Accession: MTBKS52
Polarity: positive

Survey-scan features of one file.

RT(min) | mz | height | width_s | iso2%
16.90 | 558.484 | 3.2e1 | 5 | -
16.90 | 730.718 | 3.1e1 | 4 | -
16.90 | 102.088 | 2.6e1 | 3 | -
16.90 | 486.513 | 1.8e1 | 6 | -
16.91 | 688.660 | 5.6e1 | 9 | -
16.91 | 629.576 | 4.2e1 | 5 | -
16.91 | 682.624 | 3.2e1 | 7 | -
16.91 | 500.525 | 3.0e1 | 4 | -
16.91 | 691.684 | 3.0e1 | 3 | -
16.91 | 492.442 | 2.6e1 | 5 | -
16.92 | 462.869 | 1.4e1 | 4 | -
16.92 | 102.127 | 1.1e1 | 4 | -
16.93 | 658.619 | 6.5e1 | 5 | -
16.93 | 555.567 | 3.7e1 | 4 | -
16.93 | 838.819 | 3.0e1 | 5 | -
16.93 | 764.779 | 1.2e1 | 3 | -
16.94 | 605.575 | 6.5e1 | 4 | -
16.94 | 633.606 | 6.3e1 | 7 | -
16.94 | 647.624 | 5.0e1 | 18 | -
16.94 | 498.902 | 4.7e1 | 25 | -
16.94 | 561.509 | 4.5e1 | 9 | -
16.94 | 770.837 | 3.3e1 | 4 | -
16.94 | 511.500 | 2.9e1 | 5 | -
16.94 | 938.785 | 1.7e1 | 3 | -
16.94 | 449.374 | 1.6e1 | 5 | -
16.95 | 623.632 | 4.8e1 | 6 | -
16.95 | 645.607 | 4.5e1 | 7 | -
16.95 | 702.870 | 3.3e1 | 6 | -
16.95 | 559.491 | 3.1e1 | 4 | -
16.95 | 759.725 | 1.1e1 | 3 | -
16.95 | 560.510 | 5.6e1 | 5 | -
16.95 | 714.688 | 4.0e1 | 8 | -
16.95 | 523.495 | 3.2e1 | 6 | -
16.95 | 693.711 | 3.0e1 | 7 | -
16.95 | 689.668 | 2.7e1 | 4 | -
16.95 | 605.888 | 2.4e1 | 4 | -
16.95 | 102.131 | 1.4e1 | 5 | -
16.96 | 603.563 | 6.2e1 | 12 | -
16.96 | 573.499 | 4.7e1 | 7 | -
16.96 | 518.460 | 3.5e1 | 4 | -
16.96 | 720.727 | 3.0e1 | 3 | -
16.96 | 741.860 | 2.4e1 | 3 | -
16.96 | 748.760 | 2.0e1 | 4 | -
16.97 | 510.497 | 5.8e1 | 4 | -
16.97 | 496.481 | 5.2e1 | 11 | -
16.97 | 603.552 | 4.6e1 | 5 | -
16.97 | 653.669 | 2.9e1 | 4 | -
16.97 | 521.475 | 2.7e1 | 7 | -
16.97 | 467.435 | 2.1e1 | 2 | -
16.98 | 553.540 | 4.8e1 | 5 | -
16.98 | 535.497 | 4.2e1 | 4 | -
16.98 | 355.287 | 2.5e1 | 6 | -
16.98 | 736.749 | 1.7e1 | 3 | -
16.98 | 462.402 | 1.1e1 | 5 | -
16.99 | 656.611 | 4.8e1 | 5 | -
16.99 | 611.628 | 3.4e1 | 4 | -
16.99 | 555.556 | 3.0e1 | 4 | -
16.99 | 186.143 | 1.6e1 | 2 | -
17.00 | 470.477 | 1.8e1 | 4 | -
17.00 | 340.518 | 3.3e1 | 3 | -
17.01 | 587.518 | 4.1e1 | 8 | -
17.01 | 391.292 | 2.3e1 | 8 | -
17.01 | 505.447 | 1.9e1 | 7 | -
17.01 | 741.884 | 1.8e1 | 3 | -
17.02 | 651.663 | 5.7e1 | 3 | -
17.02 | 496.484 | 5.2e1 | 5 | -
17.02 | 680.698 | 4.9e1 | 7 | -
17.02 | 569.579 | 4.5e1 | 8 | -
17.02 | 679.685 | 3.9e1 | 12 | -
17.02 | 397.313 | 2.1e1 | 5 | -
17.02 | 444.334 | 2.0e1 | 3 | -
17.02 | 729.724 | 1.9e1 | 6 | -
17.02 | 490.445 | 1.8e1 | 8 | -
17.03 | 690.686 | 6.8e1 | 15 | -
17.03 | 661.635 | 5.6e1 | 3 | -
17.03 | 718.696 | 5.3e1 | 6 | -
17.03 | 685.649 | 3.9e1 | 6 | -
17.03 | 484.489 | 3.1e1 | 4 | -
17.03 | 541.555 | 3.0e1 | 4 | -
17.03 | 480.449 | 3.0e1 | 6 | -
17.03 | 147.933 | 2.6e1 | 6 | -
17.03 | 217.102 | 1.6e1 | 6 | -
17.04 | 589.535 | 6.9e1 | 7 | -
17.04 | 600.544 | 6.4e1 | 24 | -
17.04 | 665.666 | 5.3e1 | 6 | -
17.04 | 714.696 | 4.2e1 | 7 | -
17.04 | 703.686 | 3.5e1 | 6 | -
17.04 | 497.475 | 3.3e1 | 6 | -
17.04 | 327.253 | 2.0e1 | 6 | -
17.05 | 469.926 | 5.1e1 | 14 | -
17.05 | 399.300 | 5.0e1 | 8 | -
17.05 | 716.703 | 4.8e1 | 6 | -
17.05 | 523.503 | 4.6e1 | 5 | -
17.05 | 492.456 | 4.3e1 | 3 | -
17.05 | 535.509 | 3.8e1 | 4 | -
17.05 | 687.653 | 3.8e1 | 8 | -
17.05 | 671.630 | 3.5e1 | 6 | -
17.05 | 619.449 | 2.8e1 | 5 | -
17.05 | 462.852 | 2.1e1 | 5 | -
17.05 | 476.414 | 2.0e1 | 5 | -
17.05 | 313.237 | 2.0e1 | 4 | -
17.06 | 672.639 | 6.7e1 | 28 | -
17.06 | 661.631 | 6.2e1 | 8 | -
17.06 | 577.540 | 6.9e1 | 5 | -
17.06 | 553.548 | 6.8e1 | 12 | -
17.06 | 566.891 | 5.4e1 | 4 | -
17.06 | 555.564 | 5.0e1 | 4 | -
17.06 | 625.650 | 4.7e1 | 5 | -
17.06 | 506.465 | 4.7e1 | 10 | -
17.06 | 469.920 | 3.9e1 | 5 | -
17.06 | 744.733 | 3.3e1 | 6 | -
17.06 | 530.836 | 3.0e1 | 6 | -
17.06 | 528.431 | 2.1e1 | 6 | -
17.06 | 197.976 | 1.9e1 | 7 | -
17.07 | 700.666 | 6.4e1 | 19 | -
17.07 | 583.590 | 6.0e1 | 16 | -
17.07 | 532.474 | 5.7e1 | 5 | -
17.07 | 706.716 | 4.9e1 | 5 | -
17.07 | 714.677 | 4.8e1 | 3 | -
17.07 | 480.456 | 3.0e1 | 3 | -
17.08 | 619.587 | 6.7e1 | 7 | -
17.08 | 551.527 | 6.7e1 | 9 | -
17.08 | 541.544 | 4.1e1 | 5 | -
17.08 | 728.701 | 3.8e1 | 3 | -
17.08 | 657.619 | 3.8e1 | 9 | -
17.08 | 509.482 | 3.5e1 | 6 | -
17.08 | 504.452 | 3.1e1 | 10 | -
17.08 | 746.728 | 2.9e1 | 6 | -
17.08 | 497.484 | 2.9e1 | 5 | -
17.08 | 103.960 | 2.5e1 | 3 | -
17.08 | 877.838 | 1.4e1 | 4 | -
17.09 | 686.655 | 6.7e1 | 18 | -
17.09 | 716.693 | 5.2e1 | 5 | -
17.09 | 558.499 | 4.8e1 | 11 | -
17.09 | 601.530 | 4.8e1 | 5 | -
17.09 | 702.872 | 4.4e1 | 5 | -
17.09 | 673.642 | 4.3e1 | 4 | -
17.09 | 613.552 | 4.0e1 | 5 | -
17.09 | 612.539 | 3.9e1 | 4 | -
17.09 | 326.878 | 3.0e1 | 7 | -
17.10 | 663.648 | 6.9e1 | 5 | -
17.10 | 642.595 | 6.8e1 | 18 | -
17.10 | 647.628 | 6.3e1 | 7 | -
17.10 | 512.510 | 6.1e1 | 9 | -
17.10 | 611.623 | 6.0e1 | 9 | -
17.10 | 599.514 | 4.2e1 | 4 | -
17.10 | 639.665 | 4.1e1 | 5 | -
17.10 | 667.677 | 4.0e1 | 4 | -
17.10 | 707.718 | 3.8e1 | 4 | -
17.10 | 490.441 | 3.2e1 | 3 | -
17.10 | 456.452 | 2.3e1 | 9 | -
17.11 | 368.390 | 5.0e1 | 4 | -
17.11 | 521.484 | 3.6e1 | 11 | -
17.11 | 726.678 | 3.2e1 | 4 | -
17.11 | 754.713 | 2.5e1 | 7 | -
17.11 | 462.848 | 2.0e1 | 6 | -
17.11 | 447.914 | 1.8e1 | 6 | -
17.11 | 102.127 | 1.5e1 | 6 | -
17.11 | 444.436 | 1.2e1 | 3 | -
17.11 | 637.640 | 6.9e1 | 6 | -
17.11 | 706.704 | 6.8e1 | 6 | -
17.11 | 672.628 | 6.6e1 | 5 | -
17.11 | 721.570 | 5.3e1 | 3 | -
17.11 | 694.706 | 5.0e1 | 4 | -
17.11 | 598.622 | 4.7e1 | 4 | -
17.11 | 129.988 | 4.4e1 | 16 | -
17.11 | 691.691 | 3.7e1 | 5 | -
17.11 | 838.829 | 3.6e1 | 14 | -
17.12 | 692.691 | 6.8e1 | 10 | -
17.12 | 551.539 | 5.6e1 | 6 | -
17.12 | 393.301 | 3.9e1 | 3 | -
17.12 | 493.443 | 2.5e1 | 6 | -
17.12 | 170.096 | 1.5e1 | 3 | -
17.12 | 313.246 | 1.3e1 | 4 | -
17.13 | 680.686 | 7.1e1 | 6 | -
17.13 | 720.724 | 4.9e1 | 7 | -
17.13 | 532.366 | 1.1e1 | 5 | -
17.14 | 670.619 | 5.8e1 | 7 | -
17.14 | 702.857 | 5.8e1 | 11 | -
17.14 | 494.474 | 5.1e1 | 9 | -
17.14 | 561.517 | 5.0e1 | 3 | -
17.14 | 544.484 | 4.5e1 | 4 | -
17.14 | 146.983 | 4.2e1 | 22 | -
17.14 | 516.440 | 2.8e1 | 8 | -
17.14 | 357.263 | 2.7e1 | 3 | -
17.14 | 530.845 | 2.6e1 | 7 | -
17.14 | 945.835 | 1.6e1 | 4 | -
17.15 | 700.654 | 5.9e1 | 3 | -
17.15 | 587.525 | 5.2e1 | 8 | -
17.15 | 547.498 | 5.0e1 | 7 | -
17.15 | 492.447 | 3.7e1 | 6 | -
17.15 | 511.497 | 3.3e1 | 6 | -
17.16 | 702.682 | 6.6e1 | 18 | -
17.16 | 600.538 | 6.0e1 | 5 | -
17.16 | 549.507 | 6.0e1 | 8 | -
17.16 | 734.772 | 4.3e1 | 3 | -
17.16 | 726.687 | 3.1e1 | 7 | -
17.16 | 149.934 | 2.3e1 | 9 | -
17.16 | 742.728 | 2.0e1 | 5 | -
17.17 | 633.609 | 6.9e1 | 7 | -
